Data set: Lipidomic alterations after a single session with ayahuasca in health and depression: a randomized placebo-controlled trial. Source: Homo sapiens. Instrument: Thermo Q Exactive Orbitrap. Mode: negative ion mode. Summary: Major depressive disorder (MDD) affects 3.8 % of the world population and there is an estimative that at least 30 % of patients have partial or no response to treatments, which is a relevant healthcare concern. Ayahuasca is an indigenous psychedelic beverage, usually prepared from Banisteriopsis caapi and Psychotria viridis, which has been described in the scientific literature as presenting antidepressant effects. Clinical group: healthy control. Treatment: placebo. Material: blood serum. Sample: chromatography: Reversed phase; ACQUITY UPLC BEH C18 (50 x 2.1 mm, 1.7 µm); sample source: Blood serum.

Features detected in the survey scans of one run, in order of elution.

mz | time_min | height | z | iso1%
318.037 | 6.88 | 8.7e4 | - | -
557.457 | 6.88 | 8.4e4 | - | -
278.001 | 6.89 | 2.9e5 | - | -
345.155 | 6.89 | 8.9e4 | - | -
431.228 | 6.89 | 8.8e4 | - | -
531.284 | 6.89 | 8.5e4 | - | -
331.176 | 6.90 | 9.7e4 | - | -
229.144 | 6.90 | 9.5e4 | - | -
146.960 | 6.92 | 1.5e5 | - | -
403.197 | 6.93 | 8.3e4 | - | -
223.798 | 6.94 | 8.1e4 | - | -
492.246 | 6.95 | 1.0e5 | - | -
407.265 | 6.95 | 8.7e4 | - | -
113.061 | 6.95 | 8.5e4 | - | -
189.980 | 6.96 | 1.0e5 | - | -
569.222 | 6.96 | 9.4e4 | - | -
274.962 | 6.96 | 8.4e4 | - | -
217.014 | 6.98 | 2.7e5 | - | -
359.171 | 6.98 | 1.0e5 | - | -
283.192 | 6.98 | 8.1e4 | - | -
125.900 | 6.99 | 1.1e5 | - | -
131.071 | 6.99 | 1.0e5 | - | -
211.931 | 7.00 | 8.4e4 | - | -
130.992 | 7.01 | 1.8e5 | - | -
539.346 | 7.01 | 8.0e4 | - | -
712.335 | 7.02 | 1.3e5 | - | -
490.873 | 7.02 | 8.2e4 | - | -
415.234 | 7.04 | 8.4e4 | - | -
480.310 | 7.05 | 1.8e5 | - | -
237.951 | 7.05 | 1.0e5 | - | -
348.876 | 7.06 | 1.9e5 | - | -
125.900 | 7.06 | 9.7e4 | - | -
358.951 | 7.06 | 9.0e4 | - | -
406.936 | 7.06 | 8.9e4 | - | -
142.910 | 7.06 | 8.7e4 | - | -
183.005 | 7.06 | 8.6e4 | - | -
165.041 | 7.06 | 8.3e4 | - | -
540.330 | 7.07 | 2.7e5 | - | -
129.019 | 7.07 | 9.1e4 | - | -
209.004 | 7.07 | 8.5e4 | - | -
530.301 | 7.09 | 1.6e5 | - | -
216.917 | 7.09 | 1.3e5 | - | -
300.081 | 7.09 | 8.8e4 | - | -
424.856 | 7.09 | 8.3e4 | - | -
364.889 | 7.10 | 4.8e5 | - | -
403.307 | 7.10 | 2.1e5 | - | -
718.353 | 7.10 | 9.5e4 | - | -
146.971 | 7.11 | 1.3e5 | - | -
136.863 | 7.11 | 9.6e4 | - | -
183.033 | 7.12 | 9.6e4 | - | -
347.878 | 7.12 | 8.9e4 | - | -
465.280 | 7.14 | 1.5e5 | - | -
187.134 | 7.15 | 8.8e4 | - | -
171.066 | 7.15 | 8.1e4 | - | -
141.011 | 7.18 | 2.6e5 | - | -
117.056 | 7.20 | 9.4e4 | - | -
344.999 | 7.21 | 1.3e5 | - | -
148.970 | 7.25 | 3.1e5 | - | -
271.119 | 7.25 | 1.1e5 | - | -
358.952 | 7.25 | 9.0e4 | - | -
662.365 | 7.25 | 8.8e4 | - | -
597.217 | 7.26 | 1.2e5 | - | -
216.920 | 7.26 | 1.2e5 | - | -
270.252 | 7.26 | 9.2e4 | - | -
345.156 | 7.26 | 8.6e4 | - | -
470.260 | 7.27 | 9.4e4 | - | -
300.081 | 7.28 | 8.3e4 | - | -
217.087 | 7.29 | 1.3e5 | - | -
161.045 | 7.31 | 2.3e5 | - | -
403.197 | 7.32 | 8.3e4 | - | -
385.971 | 7.33 | 1.2e5 | - | -
465.335 | 7.33 | 1.1e5 | - | -
224.023 | 7.33 | 9.6e4 | - | -
141.011 | 7.34 | 2.6e5 | - | -
373.897 | 7.34 | 2.0e5 | - | -
178.963 | 7.35 | 1.1e5 | - | -
336.894 | 7.37 | 9.2e4 | - | -
295.920 | 7.40 | 1.7e5 | - | -
171.020 | 7.40 | 1.0e5 | - | -
131.035 | 7.42 | 9.1e4 | - | -
132.868 | 7.43 | 2.7e5 | - | -
134.865 | 7.43 | 2.3e5 | - | -
186.114 | 7.43 | 8.7e4 | - | -
327.181 | 7.44 | 9.7e4 | - | -
250.981 | 7.45 | 4.8e5 | - | -
137.027 | 7.45 | 3.3e5 | - | -
541.323 | 7.45 | 2.4e5 | - | -
252.979 | 7.45 | 2.2e5 | - | -
241.181 | 7.45 | 1.2e5 | - | -
149.061 | 7.45 | 1.1e5 | - | -
125.043 | 7.45 | 1.0e5 | - | -
391.316 | 7.45 | 9.0e4 | - | -
496.313 | 7.46 | 3.0e5 | - | -
217.014 | 7.46 | 2.8e5 | - | -
156.981 | 7.46 | 1.2e5 | - | -
223.028 | 7.46 | 1.0e5 | - | -
522.239 | 7.46 | 1.0e5 | - | -
249.150 | 7.46 | 1.0e5 | - | -
331.176 | 7.46 | 9.0e4 | - | -
118.041 | 7.46 | 8.7e4 | - | -
100.934 | 7.48 | 2.5e5 | - | -
417.555 | 7.48 | 2.5e5 | - | -
431.029 | 7.48 | 1.4e5 | - | -
641.572 | 7.48 | 1.3e5 | - | -
140.972 | 7.48 | 1.3e5 | - | -
313.239 | 7.48 | 1.2e5 | - | -
257.103 | 7.48 | 1.2e5 | - | -
483.310 | 7.48 | 1.1e5 | - | -
375.293 | 7.48 | 9.2e4 | - | -
127.076 | 7.48 | 9.0e4 | - | -
259.155 | 7.48 | 8.3e4 | - | -
471.281 | 7.49 | 3.2e5 | - | -
141.011 | 7.49 | 2.6e5 | - | -
104.332 | 7.49 | 1.9e5 | - | -
400.306 | 7.49 | 1.9e5 | - | -
510.328 | 7.49 | 1.8e5 | - | -
382.029 | 7.49 | 1.5e5 | - | -
259.119 | 7.49 | 1.3e5 | - | -
271.228 | 7.49 | 1.2e5 | - | -
542.300 | 7.49 | 1.2e5 | - | -
139.007 | 7.49 | 1.2e5 | - | -
285.207 | 7.49 | 1.1e5 | - | -
178.095 | 7.49 | 1.1e5 | - | -
163.040 | 7.49 | 1.1e5 | - | -
157.051 | 7.49 | 1.1e5 | - | -
287.044 | 7.49 | 1.0e5 | - | -
126.987 | 7.49 | 9.4e4 | - | -
229.144 | 7.49 | 9.1e4 | - | -
591.280 | 7.50 | 4.6e5 | 1 | 52
520.281 | 7.50 | 4.2e5 | - | -
417.096 | 7.50 | 3.0e5 | - | -
445.257 | 7.50 | 3.0e5 | - | -
513.303 | 7.50 | 2.8e5 | 1 | 45
141.023 | 7.50 | 2.7e5 | - | -
207.012 | 7.50 | 2.0e5 | - | -
202.030 | 7.50 | 1.9e5 | - | -
282.971 | 7.50 | 1.6e5 | - | -
531.284 | 7.50 | 1.6e5 | - | -
239.129 | 7.50 | 1.5e5 | - | -
430.991 | 7.50 | 1.3e5 | - | -
231.087 | 7.50 | 1.2e5 | - | -
341.197 | 7.50 | 1.0e5 | - | -
521.278 | 7.50 | 9.9e4 | - | -
280.974 | 7.51 | 4.0e5 | - | -
490.250 | 7.51 | 3.7e5 | - | -
381.032 | 7.51 | 1.6e5 | - | -
269.013 | 7.51 | 1.3e5 | - | -
185.028 | 7.51 | 1.1e5 | - | -
381.337 | 7.51 | 9.4e4 | - | -
165.019 | 7.52 | 1.1e5 | - | -
445.267 | 7.52 | 9.5e4 | - | -
159.103 | 7.54 | 1.1e5 | - | -
389.182 | 7.54 | 8.5e4 | - | -
169.017 | 7.54 | 8.1e4 | - | -
474.854 | 7.55 | 1.2e5 | - | -
270.898 | 7.55 | 1.1e5 | - | -
141.092 | 7.55 | 9.4e4 | - | -
141.012 | 7.56 | 1.5e5 | - | -
125.900 | 7.56 | 1.3e5 | - | -
203.030 | 7.56 | 1.3e5 | - | -
256.919 | 7.56 | 1.2e5 | - | -
204.026 | 7.56 | 9.7e4 | - | -
227.092 | 7.56 | 8.5e4 | - | -
175.097 | 7.56 | 8.3e4 | - | -
614.984 | 7.57 | 8.6e4 | - | -
261.134 | 7.58 | 9.9e4 | - | -
145.087 | 7.60 | 9.0e4 | - | -
155.108 | 7.60 | 8.5e4 | - | -
190.895 | 7.61 | 1.4e5 | - | -
430.835 | 7.61 | 1.1e5 | - | -
302.999 | 7.61 | 1.0e5 | - | -
197.963 | 7.62 | 1.5e5 | - | -
146.960 | 7.63 | 1.4e5 | - | -
237.950 | 7.63 | 9.9e4 | - | -
147.963 | 7.66 | 1.8e5 | - | -
140.972 | 7.66 | 1.2e5 | - | -
224.023 | 7.66 | 8.1e4 | - | -
188.898 | 7.67 | 1.9e5 | - | -
469.885 | 7.67 | 1.4e5 | - | -
298.156 | 7.67 | 1.1e5 | - | -
171.066 | 7.67 | 8.7e4 | - | -
393.905 | 7.68 | 1.3e5 | - | -
347.878 | 7.68 | 1.1e5 | - | -
146.971 | 7.68 | 1.1e5 | - | -
227.129 | 7.69 | 9.8e4 | - | -
213.016 | 7.69 | 8.6e4 | - | -
433.955 | 7.69 | 8.4e4 | - | -
294.888 | 7.71 | 1.7e5 | - | -
241.072 | 7.71 | 8.2e4 | - | -
467.286 | 7.72 | 1.8e5 | - | -
316.925 | 7.72 | 1.1e5 | - | -
341.196 | 7.72 | 8.6e4 | - | -
146.960 | 7.73 | 1.5e5 | - | -
125.043 | 7.73 | 8.1e4 | - | -
188.035 | 7.74 | 1.2e5 | - | -
407.282 | 7.74 | 9.7e4 | - | -
336.894 | 7.74 | 8.5e4 | - | -
459.260 | 7.74 | 8.2e4 | - | -
364.928 | 7.76 | 9.8e4 | - | -
131.061 | 7.76 | 8.1e4 | - | -
141.022 | 7.77 | 2.3e5 | - | -
216.994 | 7.77 | 2.0e5 | - | -
146.972 | 7.77 | 1.5e5 | - | -
572.805 | 7.77 | 1.1e5 | - | -
418.913 | 7.77 | 8.1e4 | - | -
274.972 | 7.78 | 3.6e5 | - | -
412.874 | 7.78 | 9.9e4 | - | -
371.171 | 7.78 | 8.6e4 | - | -
141.063 | 7.79 | 1.1e5 | - | -
356.976 | 7.79 | 8.6e4 | - | -
234.928 | 7.80 | 9.4e4 | - | -
315.181 | 7.80 | 9.1e4 | - | -
805.439 | 7.80 | 8.9e4 | - | -
406.936 | 7.80 | 8.8e4 | - | -
355.978 | 7.82 | 3.5e5 | - | -
141.011 | 7.82 | 2.6e5 | - | -
385.971 | 7.82 | 1.1e5 | - | -
442.866 | 7.82 | 1.0e5 | - | -
275.026 | 7.83 | 1.1e5 | - | -
243.160 | 7.84 | 1.1e5 | - | -
352.949 | 7.84 | 1.0e5 | - | -
542.319 | 7.84 | 8.2e4 | - | -
465.043 | 7.85 | 1.2e5 | - | -
211.931 | 7.85 | 9.1e4 | - | -
569.223 | 7.87 | 1.3e5 | - | -
375.166 | 7.87 | 1.2e5 | - | -
393.278 | 7.87 | 9.3e4 | - | -
314.873 | 7.87 | 8.2e4 | - | -
229.045 | 7.87 | 8.2e4 | - | -
183.005 | 7.87 | 8.1e4 | - | -
141.022 | 7.89 | 2.6e5 | - | -
581.365 | 7.89 | 1.5e5 | - | -
255.949 | 7.89 | 1.0e5 | - | -
159.103 | 7.89 | 9.7e4 | - | -
624.236 | 7.90 | 2.2e5 | - | -
182.989 | 7.90 | 9.7e4 | - | -
534.821 | 7.90 | 8.7e4 | - | -
415.234 | 7.90 | 8.4e4 | - | -
129.019 | 7.92 | 1.3e5 | - | -
276.943 | 7.92 | 1.2e5 | - | -
116.080 | 7.92 | 9.7e4 | - | -
467.286 | 7.93 | 1.6e5 | - | -
213.015 | 7.93 | 1.1e5 | - | -
361.187 | 7.93 | 9.1e4 | - | -
303.145 | 7.93 | 8.3e4 | - | -
580.362 | 7.94 | 4.7e5 | - | -
141.011 | 7.94 | 2.2e5 | - | -
396.146 | 7.94 | 1.1e5 | - | -
403.307 | 7.94 | 1.1e5 | - | -
334.993 | 7.94 | 8.3e4 | - | -
248.080 | 7.95 | 1.5e5 | - | -
567.224 | 7.96 | 2.8e5 | - | -
470.260 | 7.96 | 1.3e5 | - | -
415.198 | 7.96 | 9.1e4 | - | -
548.258 | 7.98 | 3.5e5 | - | -
375.894 | 7.98 | 1.3e5 | - | -
465.254 | 7.99 | 1.2e5 | - | -
259.155 | 7.99 | 1.2e5 | - | -
357.192 | 8.01 | 1.5e5 | - | -
313.238 | 8.01 | 9.7e4 | - | -
381.033 | 8.01 | 9.3e4 | - | -
289.129 | 8.01 | 8.9e4 | - | -
431.228 | 8.03 | 1.3e5 | - | -
461.240 | 8.03 | 1.1e5 | - | -
255.961 | 8.03 | 9.5e4 | - | -
287.045 | 8.04 | 1.1e5 | - | -
216.994 | 8.05 | 1.8e5 | - | -
156.981 | 8.05 | 1.2e5 | - | -
621.261 | 8.05 | 1.0e5 | - | -
225.113 | 8.05 | 8.9e4 | - | -
778.587 | 8.06 | 1.3e5 | - | -
532.286 | 8.06 | 1.1e5 | - | -
430.835 | 8.06 | 9.1e4 | - | -
419.229 | 8.06 | 8.7e4 | - | -
341.270 | 8.07 | 1.2e5 | - | -
112.002 | 8.07 | 1.1e5 | - | -
817.579 | 8.07 | 1.0e5 | - | -
229.044 | 8.07 | 8.1e4 | - | -
259.119 | 8.09 | 1.4e5 | - | -
446.261 | 8.09 | 1.2e5 | - | -
403.196 | 8.09 | 1.2e5 | - | -
132.923 | 8.09 | 9.3e4 | - | -
551.343 | 8.09 | 8.6e4 | - | -
429.212 | 8.09 | 8.5e4 | - | -
371.208 | 8.09 | 8.1e4 | - | -
659.550 | 8.10 | 4.1e5 | - | -
137.027 | 8.10 | 3.8e5 | - | -
351.221 | 8.10 | 2.2e5 | - | -
300.263 | 8.10 | 1.8e5 | - | -
685.600 | 8.10 | 1.7e5 | - | -
216.004 | 8.10 | 1.3e5 | - | -
440.250 | 8.10 | 1.0e5 | - | -
323.221 | 8.10 | 9.8e4 | - | -
314.873 | 8.10 | 8.5e4 | - | -
359.208 | 8.10 | 8.2e4 | - | -
141.011 | 8.11 | 3.0e5 | - | -
229.108 | 8.11 | 1.4e5 | - | -
299.150 | 8.11 | 1.3e5 | - | -
127.040 | 8.11 | 1.3e5 | - | -
511.329 | 8.11 | 1.1e5 | - | -
413.219 | 8.11 | 9.3e4 | - | -
433.209 | 8.11 | 9.0e4 | - | -
475.254 | 8.11 | 8.9e4 | - | -
242.221 | 8.12 | 3.3e5 | - | -
201.077 | 8.12 | 1.5e5 | - | -
141.063 | 8.12 | 1.3e5 | - | -
173.045 | 8.12 | 1.2e5 | - | -
169.017 | 8.12 | 9.7e4 | - | -
197.963 | 8.12 | 9.3e4 | - | -
660.554 | 8.13 | 2.2e5 | - | -
375.203 | 8.13 | 1.1e5 | - | -
298.247 | 8.13 | 8.6e4 | - | -
253.144 | 8.13 | 8.6e4 | - | -
396.931 | 8.15 | 2.9e5 | - | -
217.014 | 8.15 | 2.1e5 | - | -
465.566 | 8.15 | 1.7e5 | - | -
276.943 | 8.15 | 1.4e5 | - | -
257.140 | 8.15 | 1.4e5 | - | -
466.433 | 8.15 | 1.3e5 | - | -
149.009 | 8.15 | 1.1e5 | - | -
445.243 | 8.15 | 1.1e5 | - | -
285.207 | 8.15 | 1.1e5 | - | -
245.103 | 8.15 | 1.0e5 | - | -
389.219 | 8.15 | 8.2e4 | - | -
465.582 | 8.16 | 2.5e5 | - | -
466.337 | 8.16 | 2.3e5 | - | -
199.134 | 8.16 | 2.0e5 | - | -
843.594 | 8.16 | 1.8e5 | - | -
215.129 | 8.16 | 1.8e5 | - | -
329.160 | 8.16 | 1.7e5 | - | -
401.218 | 8.16 | 1.4e5 | - | -
333.155 | 8.16 | 1.3e5 | - | -
229.144 | 8.16 | 1.2e5 | - | -
532.287 | 8.16 | 9.8e4 | - | -
497.316 | 8.17 | 2.4e5 | - | -
126.905 | 8.17 | 1.9e5 | - | -
487.209 | 8.17 | 1.8e5 | - | -
241.145 | 8.17 | 1.7e5 | - | -
357.192 | 8.17 | 1.6e5 | - | -
140.972 | 8.17 | 1.6e5 | - | -
271.228 | 8.17 | 1.5e5 | - | -
246.994 | 8.17 | 1.4e5 | - | -
449.099 | 8.17 | 1.2e5 | - | -
868.608 | 8.17 | 1.1e5 | - | -
343.176 | 8.17 | 1.0e5 | - | -
597.218 | 8.18 | 2.7e5 | - | -
407.265 | 8.18 | 2.7e5 | - | -
407.187 | 8.18 | 1.1e5 | - | -
158.989 | 8.18 | 1.1e5 | - | -
415.198 | 8.18 | 1.0e5 | - | -
154.998 | 8.18 | 1.0e5 | - | -
216.992 | 8.20 | 2.7e5 | - | -
173.082 | 8.20 | 1.7e5 | - | -
255.949 | 8.20 | 1.4e5 | - | -
397.332 | 8.21 | 1.4e5 | - | -
561.451 | 8.21 | 1.3e5 | - | -
691.339 | 8.21 | 1.1e5 | - | -
597.255 | 8.21 | 1.0e5 | - | -
845.611 | 8.22 | 4.1e5 | - | -
857.518 | 8.22 | 2.6e5 | - | -
187.098 | 8.22 | 2.3e5 | - | -
116.921 | 8.22 | 1.8e5 | - | -
187.134 | 8.22 | 1.6e5 | - | -
549.260 | 8.22 | 1.6e5 | - | -
495.317 | 8.22 | 1.3e5 | - | -
203.991 | 8.22 | 1.3e5 | - | -
127.997 | 8.22 | 1.0e5 | - | -
173.118 | 8.22 | 1.0e5 | - | -
414.887 | 8.23 | 2.7e5 | - | -
141.023 | 8.23 | 2.7e5 | - | -
312.299 | 8.23 | 1.6e5 | - | -
359.171 | 8.23 | 1.5e5 | - | -
285.026 | 8.23 | 1.5e5 | - | -
529.269 | 8.23 | 1.4e5 | - | -
264.946 | 8.23 | 1.2e5 | - | -
366.270 | 8.23 | 1.1e5 | - | -
159.979 | 8.23 | 8.9e4 | - | -
117.072 | 8.23 | 8.2e4 | - | -
641.260 | 8.24 | 1.7e5 | - | -
525.309 | 8.24 | 1.6e5 | - | -
301.166 | 8.24 | 1.6e5 | - | -
471.261 | 8.24 | 1.1e5 | - | -
551.467 | 8.24 | 9.0e4 | - | -
274.962 | 8.24 | 8.7e4 | - | -
842.592 | 8.26 | 3.8e5 | - | -
202.029 | 8.26 | 2.5e5 | - | -
273.134 | 8.26 | 1.7e5 | - | -
302.999 | 8.26 | 1.7e5 | - | -
224.023 | 8.26 | 1.6e5 | - | -
183.033 | 8.26 | 1.5e5 | - | -
377.004 | 8.26 | 1.5e5 | - | -
337.236 | 8.27 | 4.3e5 | - | -
731.477 | 8.27 | 2.8e5 | - | -
465.234 | 8.27 | 2.1e5 | - | -
466.433 | 8.27 | 1.9e5 | - | -
588.307 | 8.27 | 1.7e5 | - | -
243.124 | 8.27 | 1.6e5 | - | -
257.140 | 8.27 | 1.5e5 | - | -
283.155 | 8.27 | 1.5e5 | - | -
495.442 | 8.27 | 1.5e5 | - | -
